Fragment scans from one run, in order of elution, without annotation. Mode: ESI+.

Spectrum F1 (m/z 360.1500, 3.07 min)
Product m/z;Height
198.022;8
239.277;9
253.316;8
258.208;5
271.323;6
279.347;6
283.147;18
297.298;43
300.373;12
302.191;5
307.342;16
314.287;18
315.272;57
316.196;14
318.377;7
324.380;33
325.250;95
328.343;16
332.387;6
341.739;15
342.421;91
343.318;100

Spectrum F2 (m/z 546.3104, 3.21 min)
Product m/z;Height
123.073;10
165.155;12
425.406;10
443.432;9
465.561;8
469.446;11
471.281;8
477.398;8
479.418;22
483.351;12
493.494;8
495.054;7
500.426;55
501.450;100
511.469;29
512.574;8
514.436;7
528.433;96
529.423;57
534.864;8
537.212;21
538.142;19

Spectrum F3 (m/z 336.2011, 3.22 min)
Product m/z;Height
97.125;7
139.111;17
141.136;4
155.045;5
169.106;82
169.917;5
201.156;23
206.176;3
233.216;4
234.150;3
243.249;7
251.202;66
252.256;4
273.237;10
276.228;4
278.261;4
291.298;5
300.314;11
301.192;15
304.150;6
318.326;100
319.257;25

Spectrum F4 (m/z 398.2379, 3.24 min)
Product m/z;Height
97.132;5
115.111;6
123.129;7
126.084;4
160.114;15
184.100;6
227.223;7
293.357;5
295.281;4
321.297;5
334.304;9
335.286;10
352.350;8
353.328;27
362.363;5
363.252;27
366.259;18
379.426;7
380.328;100
381.277;56
389.460;36
390.375;8

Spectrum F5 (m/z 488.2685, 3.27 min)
Product m/z;Height
453.403;2
470.575;13
471.464;6
479.277;100
479.984;27

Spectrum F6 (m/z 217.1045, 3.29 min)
Product m/z;Height
103.139;3
116.127;2
123.158;9
128.982;2
137.983;60
145.145;3
147.156;3
156.181;61
157.204;2
172.111;33
173.130;4
175.174;4
188.192;3
198.254;16
199.234;100

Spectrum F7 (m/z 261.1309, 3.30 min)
Product m/z;Height
99.076;16
111.147;5
126.009;7
128.090;8
130.141;8
147.067;28
165.019;11
177.227;5
179.188;5
199.110;31
200.223;4
214.843;17
215.862;17
217.232;23
233.845;5
243.291;100

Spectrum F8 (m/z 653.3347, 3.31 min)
Product m/z;Height
489.121;40
571.184;59
593.000;5
635.516;48
636.566;100
644.519;5
645.151;6

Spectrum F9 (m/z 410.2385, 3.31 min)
Product m/z;Height
92.019;4
104.993;5
127.993;4
143.956;5
164.037;6
175.034;100
176.038;68
176.064;9
211.203;6
245.075;29
246.079;55
246.106;37
259.090;8
323.185;8
328.084;27
348.895;4
363.107;6
405.787;4

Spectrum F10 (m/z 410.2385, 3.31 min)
Product m/z;Height
140.091;3
223.205;5
246.246;14
269.308;3
313.376;2
321.378;2
322.321;3
323.357;18
324.264;3
327.269;18
328.242;100
329.339;33
337.323;2
350.265;11
351.321;6
353.327;4
375.451;3
377.656;3
378.444;5
391.428;2
392.409;14
401.437;3

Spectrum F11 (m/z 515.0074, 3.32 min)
Product m/z;Height
104.992;37
186.995;100
268.999;55

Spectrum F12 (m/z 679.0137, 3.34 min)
Product m/z;Height
104.992;37
186.995;100
268.998;72

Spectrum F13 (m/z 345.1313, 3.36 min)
Product m/z;Height
104.992;8
123.042;9
137.057;6
139.073;1
153.032;1
154.038;1
155.068;2
179.068;2
181.023;1
181.083;2
183.063;1
197.078;10
199.036;5
211.093;1
213.052;19
213.109;5
262.981;4
271.094;43
271.151;3
285.168;1
315.083;2
345.130;100

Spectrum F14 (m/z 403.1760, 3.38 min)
Product m/z;Height
123.042;14
137.057;13
154.039;2
156.985;3
179.068;2
181.083;6
183.063;7
195.078;3
195.099;8
197.057;5
197.078;18
199.036;13
211.073;2
211.094;8
213.052;3
255.120;14
271.094;53
271.150;2
329.133;12
329.161;9
373.123;2
403.170;100

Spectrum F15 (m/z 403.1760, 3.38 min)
Product m/z;Height
123.142;6
137.115;9
181.206;5
183.139;3
195.193;11
197.178;21
199.088;14
211.185;15
213.131;5
239.282;3
253.244;2
255.298;19
271.217;100
271.888;11
311.264;5
313.296;4
321.199;10
329.342;71
343.354;5
345.296;4
373.378;4
385.391;4

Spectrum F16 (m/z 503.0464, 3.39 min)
Product m/z;Height
133.008;4
239.146;11
253.151;6
269.258;4
271.248;5
281.316;4
283.337;4
287.284;6
297.292;8
309.355;5
311.340;6
339.144;100
341.406;7
355.382;8
371.387;12
415.457;18
421.218;50
429.447;18
443.286;7
459.393;5
471.456;6
485.384;9

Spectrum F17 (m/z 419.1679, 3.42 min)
Product m/z;Height
139.136;2
175.101;2
197.136;6
199.156;4
211.147;6
213.134;28
213.904;2
227.166;19
271.222;39
285.273;8
287.199;24
327.375;8
329.368;2
345.288;100
361.306;3
371.255;3
385.360;4
387.284;10
401.234;3

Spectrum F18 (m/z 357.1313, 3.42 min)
Product m/z;Height
106.916;1
123.042;7
128.954;3
137.057;7
140.143;5
144.927;3
183.007;1
191.039;3
197.058;2
197.078;5
199.037;5
209.078;19
223.073;3
225.051;18
236.126;1
265.104;3
269.136;2
275.121;1
283.095;27
306.794;1
327.086;2
357.129;100

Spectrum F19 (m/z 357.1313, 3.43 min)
Product m/z;Height
123.164;3
137.117;11
191.231;2
197.088;8
199.151;12
209.237;23
223.188;5
224.236;4
225.270;29
240.202;3
251.312;3
257.212;3
264.826;2
269.275;14
283.297;100
284.341;3
339.379;10
348.946;10

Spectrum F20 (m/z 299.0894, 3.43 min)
Product m/z;Height
142.868;3
211.261;16
225.177;100
226.083;18
241.285;5
242.146;4
281.321;29
285.194;2

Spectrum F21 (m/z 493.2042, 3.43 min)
Product m/z;Height
96.135;2
124.123;3
137.051;3
213.052;19
227.066;10
228.080;2
271.094;34
277.834;2
285.109;10
287.089;27
298.242;2
301.108;5
345.131;21
361.127;9
419.167;26
461.177;7
479.021;2
493.203;100

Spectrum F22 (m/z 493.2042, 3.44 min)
Product m/z;Height
211.252;8
213.201;11
227.213;16
233.220;9
271.240;26
285.328;17
287.247;24
301.240;22
345.310;37
347.254;7
359.351;10
361.366;16
401.358;8
403.381;5
405.337;8
419.339;100
435.420;6
449.271;6
459.384;12
461.394;14
475.405;9
487.433;6

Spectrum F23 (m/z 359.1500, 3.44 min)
Product m/z;Height
123.042;22
137.057;11
139.016;3
140.143;5
164.921;3
165.053;2
179.066;3
191.040;100
197.078;13
199.036;6
211.093;13
227.068;17
255.117;3
271.094;50
271.152;5
285.084;2
285.113;8
359.146;77

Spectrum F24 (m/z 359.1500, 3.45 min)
Product m/z;Height
123.081;5
137.073;5
179.139;3
191.048;12
197.120;7
199.180;6
211.138;9
227.133;20
255.212;3
271.209;100
285.200;22
299.297;3
311.280;2
312.285;2
327.322;4
329.205;2
341.266;7
342.357;5

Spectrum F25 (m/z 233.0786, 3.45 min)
Product m/z;Height
91.893;1
128.072;2
149.059;3
150.141;2
173.096;4
187.110;2
191.106;4
205.122;3
215.105;3
228.959;2
233.078;100

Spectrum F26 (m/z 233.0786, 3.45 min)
Product m/z;Height
79.062;50
83.075;25
130.160;43
159.103;87
161.805;9
171.104;57
175.890;36
188.001;80
189.239;100
189.863;69
192.018;58
199.255;42

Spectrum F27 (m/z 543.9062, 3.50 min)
Product m/z;Height
207.089;15
217.258;11
267.297;12
305.370;11
356.283;10
375.273;13
393.360;25
398.184;17
403.441;11
455.453;32
459.285;14
469.459;14
481.372;13
485.384;9
499.512;68
508.348;9
511.872;16
525.313;41
526.451;74
527.284;100
529.210;14
535.001;16

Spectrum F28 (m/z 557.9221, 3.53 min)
Product m/z;Height
470.382;2
498.243;3
513.825;3
526.107;100
530.386;3
535.547;2
540.014;10
540.931;2
541.600;11
544.125;8
549.155;3

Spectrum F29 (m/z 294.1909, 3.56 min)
Product m/z;Height
121.011;24
145.035;14
147.167;6
150.947;6
167.094;12
168.178;6
173.093;6
181.134;18
193.899;12
196.191;16
199.178;7
208.102;8
220.277;9
231.070;87
231.994;7
248.267;11
249.160;17
252.288;12
260.190;7
262.104;10
276.319;100
287.217;6

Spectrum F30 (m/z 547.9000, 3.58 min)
Product m/z;Height
211.220;10
283.333;13
291.287;11
319.386;15
371.263;11
377.331;21
402.225;16
403.376;13
407.825;35
429.524;12
463.245;23
473.436;12
487.530;10
499.240;16
503.051;11
504.298;26
516.119;17
526.137;12
526.840;13
529.651;100
530.422;50
531.238;58

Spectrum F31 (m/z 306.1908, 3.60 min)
Product m/z;Height
115.046;12
122.163;4
124.991;11
150.144;6
165.037;16
166.197;4
174.034;6
177.215;13
193.179;5
201.105;9
215.230;20
224.842;2
226.044;3
261.156;20
262.153;11
270.285;6
271.151;4
279.063;5
288.200;100
289.193;24

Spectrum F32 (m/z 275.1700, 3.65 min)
Product m/z;Height
115.863;11
168.205;4
170.992;13
171.790;5
174.906;30
180.169;5
189.125;15
194.190;18
194.933;11
215.024;33
219.226;26
228.237;25
229.217;59
230.262;36
231.276;4
239.283;24
240.258;18
243.137;15
244.959;9
258.295;100

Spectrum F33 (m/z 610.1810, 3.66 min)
Product m/z;Height
149.045;15
167.055;5
221.084;25
225.043;2
239.095;14
281.051;12
285.009;27
299.061;21
344.976;5
355.069;100
400.984;10
415.036;10
418.995;8

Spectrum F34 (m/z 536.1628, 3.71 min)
Product m/z;Height
149.045;47
167.055;17
221.084;10
223.063;9
225.043;3
239.094;5
281.051;54
299.062;100
326.966;2
341.018;7
344.976;21
355.069;3
359.028;16
415.036;44
503.107;3

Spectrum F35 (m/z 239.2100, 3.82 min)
Product m/z;Height
123.098;9
133.132;100
140.131;7
151.161;13
177.172;41
181.202;4
195.195;10
221.261;37
222.179;17

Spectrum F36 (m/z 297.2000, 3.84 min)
Product m/z;Height
227.199;100
227.855;13
280.320;2

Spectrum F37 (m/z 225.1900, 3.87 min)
Product m/z;Height
123.159;8
137.165;4
147.167;3
151.070;9
152.183;20
155.185;3
161.158;4
165.191;18
167.177;5
168.179;4
169.170;5
179.223;13
183.169;8
189.190;5
193.119;6
195.157;2
207.199;100
208.190;56
209.138;3

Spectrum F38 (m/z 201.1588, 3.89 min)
Product m/z;Height
74.100;72
81.975;2
102.130;19
139.126;6
141.145;3
143.181;3
156.158;59
165.214;3
168.152;24
169.092;5
171.187;100
172.082;8
173.217;21
174.046;2
183.195;49
184.183;24
184.890;3

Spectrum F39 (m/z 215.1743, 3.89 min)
Product m/z;Height
58.089;13
74.091;100
98.137;11
99.114;56
109.140;3
116.131;28
121.158;4
123.114;34
126.163;4
129.016;3
133.125;6
137.086;6
141.177;8
142.144;4
155.167;46
156.175;96
157.193;20
158.127;4
179.185;7
181.152;11
197.155;75
198.192;23

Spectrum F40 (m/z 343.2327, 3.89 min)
Product m/z;Height
115.895;3
115.931;4
123.041;5
137.057;5
140.027;3
140.143;54
143.118;100
151.073;8
156.139;4
160.116;4
183.062;11
211.094;25
255.120;13
269.135;20
283.150;4
325.245;4

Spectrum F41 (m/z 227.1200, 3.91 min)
Product m/z;Height
151.160;100
154.194;6
163.186;3
169.146;98
169.984;7
191.239;5
195.184;41
197.214;10
208.268;6
209.244;41
210.234;18

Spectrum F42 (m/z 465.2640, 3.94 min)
Product m/z;Height
223.139;3
251.232;7
265.327;2
271.263;4
433.338;5
447.413;9
448.482;6
456.188;5
456.972;100

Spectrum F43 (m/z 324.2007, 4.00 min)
Product m/z;Height
124.920;3
136.924;3
138.146;13
139.054;7
171.149;14
180.179;5
183.203;4
183.806;4
223.054;4
227.168;5
239.220;24
251.306;5
268.315;3
275.324;4
278.135;9
279.006;4
289.199;8
292.285;15
306.349;100
307.375;34

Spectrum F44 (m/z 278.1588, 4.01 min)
Product m/z;Height
137.146;4
181.202;10
195.767;2
215.145;100
215.790;10
243.279;11
249.226;2
260.181;29
261.309;16

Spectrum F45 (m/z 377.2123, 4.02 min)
Product m/z;Height
155.034;3
171.219;5
211.232;3
224.221;5
227.260;7
238.231;3
239.250;4
251.293;5
255.125;4
260.301;3
271.190;4
287.294;4
303.256;6
319.349;6
329.397;8
332.678;11
342.338;3
345.327;33
359.339;27
360.352;8
368.187;7
368.930;100

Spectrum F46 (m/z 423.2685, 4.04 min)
Product m/z;Height
95.939;6
100.073;6
110.123;7
122.839;6
140.143;8
151.071;9
209.269;7
214.179;6
214.952;6
223.105;100
274.019;6
305.294;7
323.130;7
407.047;7

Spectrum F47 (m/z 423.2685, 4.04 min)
Product m/z;Height
141.981;13
169.201;11
223.157;100
223.794;12
239.285;22
247.939;8
267.310;13
273.292;6
302.251;10
331.374;6
349.216;19
359.379;15
363.443;34
364.330;14
365.377;15
378.459;11
391.281;45
393.372;10
405.419;62
406.241;12
414.353;11
414.959;67

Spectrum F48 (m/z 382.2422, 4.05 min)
Product m/z;Height
97.116;10
99.121;8
115.155;7
123.056;15
141.105;19
165.212;8
166.121;7
217.238;19
269.163;6
284.322;5
289.273;7
295.341;7
308.258;9
322.288;10
325.259;10
335.335;6
337.288;7
346.352;6
347.286;6
350.271;6
364.303;100
365.353;36

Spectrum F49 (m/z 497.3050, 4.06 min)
Product m/z;Height
151.073;44
163.072;27
165.088;63
186.058;3
195.098;100
197.113;3
227.125;5
239.125;10
241.141;4
271.151;2
439.231;2

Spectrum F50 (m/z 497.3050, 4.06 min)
Product m/z;Height
165.127;5
195.172;15
209.252;2
227.272;3
239.224;18
271.278;26
281.292;14
309.339;2
315.335;15
365.430;4
403.444;3
409.231;3
420.907;4
433.427;5
437.444;4
439.487;16
465.408;100
466.188;4
478.392;3
479.494;15
480.469;3
488.340;8

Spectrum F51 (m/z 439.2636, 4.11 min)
Product m/z;Height
148.975;3
177.190;4
223.257;30
223.956;12
237.301;6
253.276;5
291.269;4
293.366;5
311.352;3
337.328;7
363.324;32
365.435;13
375.343;79
379.282;17
380.004;6
383.403;16
394.429;6
396.347;4
407.382;68
409.428;100
410.179;4
421.475;38

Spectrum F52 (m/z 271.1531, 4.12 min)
Product m/z;Height
74.107;46
113.065;19
113.968;2
156.179;100
171.096;23
172.027;3
195.196;90
195.951;15
235.300;3
255.230;3

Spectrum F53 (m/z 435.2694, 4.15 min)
Product m/z;Height
187.182;51
211.237;24
213.129;30
229.280;25
255.229;19
269.305;18
271.277;26
323.305;25
325.208;15
327.376;14
329.409;19
343.256;16
361.408;47
375.428;16
377.332;26
378.208;16
390.406;17
401.426;25
403.448;36
404.740;14
417.441;100
426.760;26

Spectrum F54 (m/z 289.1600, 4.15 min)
Product m/z;Height
116.078;18
198.054;23
243.137;35
289.160;100

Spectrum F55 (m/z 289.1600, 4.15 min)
Product m/z;Height
75.003;5
133.094;9
154.125;8
165.190;4
170.222;7
171.166;3
226.261;23
239.251;6
257.307;17
261.723;14
271.159;100
273.199;20
275.058;8

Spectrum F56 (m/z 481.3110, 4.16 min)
Product m/z;Height
123.110;14
157.110;25
181.074;11
239.227;33
265.251;33
295.338;14
349.402;9
353.153;9
367.315;10
369.229;64
387.421;34
404.756;11
405.418;70
407.441;10
418.417;8
421.429;10
423.433;40
449.535;11
462.448;12
463.487;77
464.413;15
472.964;100

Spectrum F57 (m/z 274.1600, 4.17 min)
Product m/z;Height
239.187;16
239.870;2
257.206;100
257.825;10

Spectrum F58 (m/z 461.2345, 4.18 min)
Product m/z;Height
123.042;29
137.057;30
138.065;6
139.073;7
181.083;47
183.062;15
195.099;61
197.078;17
209.114;10
237.109;7
237.146;7
239.125;8
249.107;10
253.141;17
255.120;100
269.135;37
271.152;5
313.162;20
329.158;28
387.201;29
401.250;17
461.235;92

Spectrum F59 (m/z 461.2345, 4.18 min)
Product m/z;Height
123.086;9
137.128;12
181.179;25
195.183;43
197.189;8
209.261;10
237.223;11
239.226;6
253.270;15
255.236;88
255.988;9
269.242;40
271.341;8
313.324;25
327.321;10
329.315;61
369.338;9
387.366;100
401.431;37
429.368;16
443.479;12
444.411;7

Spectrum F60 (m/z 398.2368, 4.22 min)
Product m/z;Height
141.147;5
212.109;4
262.865;4
265.271;9
266.175;5
267.259;15
283.337;4
294.991;6
309.335;7
325.242;6
329.253;35
337.375;5
338.401;16
341.650;5
345.347;7
353.283;11
362.116;9
363.265;100
364.131;7
368.257;5
380.302;34
381.357;24

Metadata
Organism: Homo sapiens
Mass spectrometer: LTQ Orbitrap Velos
Study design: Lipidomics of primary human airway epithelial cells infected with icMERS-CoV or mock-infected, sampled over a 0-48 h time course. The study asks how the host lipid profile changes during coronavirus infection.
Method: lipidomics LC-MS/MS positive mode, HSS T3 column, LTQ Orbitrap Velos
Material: primary human airway epithelial cells
Time: 24 h
Treatment: icMERS-CoV infection
Study: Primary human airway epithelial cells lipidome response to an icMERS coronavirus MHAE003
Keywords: omics, lipidomics, MERS-CoV, CoronaMassKB
